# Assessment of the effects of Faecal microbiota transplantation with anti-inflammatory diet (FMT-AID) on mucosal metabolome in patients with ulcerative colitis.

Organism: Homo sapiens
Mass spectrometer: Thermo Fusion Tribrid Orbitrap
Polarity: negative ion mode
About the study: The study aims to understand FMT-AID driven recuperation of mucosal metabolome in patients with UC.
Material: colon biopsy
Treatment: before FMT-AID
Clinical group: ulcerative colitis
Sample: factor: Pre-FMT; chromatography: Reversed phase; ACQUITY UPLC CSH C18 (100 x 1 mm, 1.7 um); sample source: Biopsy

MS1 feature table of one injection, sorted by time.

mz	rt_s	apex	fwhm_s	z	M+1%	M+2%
903.4231	425	9.6e3	7	-	-	-
73.0293	425	7.4e3	69	-	-	-
421.8837	425	7.2e3	16	-	-	-
208.0544	425	6.8e3	27	-	-	-
437.8487	425	6.6e3	18	-	-	-
544.2781	427	2.5e4	12	1	39	-
124.0402	427	2.1e4	440	-	-	-
177.9570	427	1.7e4	263	-	-	-
330.2036	427	1.4e4	9	-	-	-
254.0130	427	9.3e3	75	-	-	-
731.8328	427	9.1e3	14	2	86	-
150.9821	427	6.7e3	18	-	-	-
252.9035	427	6.6e3	30	-	-	-
201.0769	427	6.6e3	9	-	-	-
401.2408	429	2.3e4	9	-	-	-
233.0069	429	1.9e4	18	-	-	-
780.4267	429	1.5e4	7	-	-	-
602.3160	429	1.3e4	7	-	-	-
92.0076	429	1.2e4	457	-	-	-
260.9023	429	7.4e3	64	-	-	-
199.0013	429	6.1e3	28	-	-	-
257.0069	429	5.3e3	14	-	-	-
245.1508	431	1.8e4	9	-	-	-
333.1070	431	1.4e4	11	-	-	-
659.2540	431	1.1e4	21	-	-	-
141.0556	431	1.0e4	384	-	-	-
209.0456	431	7.1e3	7	-	-	-
159.9793	431	6.7e3	41	-	-	-
154.9961	431	6.7e3	12	-	-	-
221.0820	431	6.6e3	32	-	-	-
256.0829	431	5.1e3	11	-	-	-
285.1709	433	4.1e4	9	-	-	-
564.2315	433	2.8e4	7	-	-	-
196.9853	433	1.8e4	39	-	-	-
167.0349	433	1.0e4	85	-	-	-
268.8686	433	7.4e3	18	-	-	-
220.0616	433	6.6e3	16	-	-	-
286.9699	433	6.0e3	20	-	-	-
373.2094	434	4.9e4	11	-	-	-
274.0360	434	4.7e4	39	-	-	-
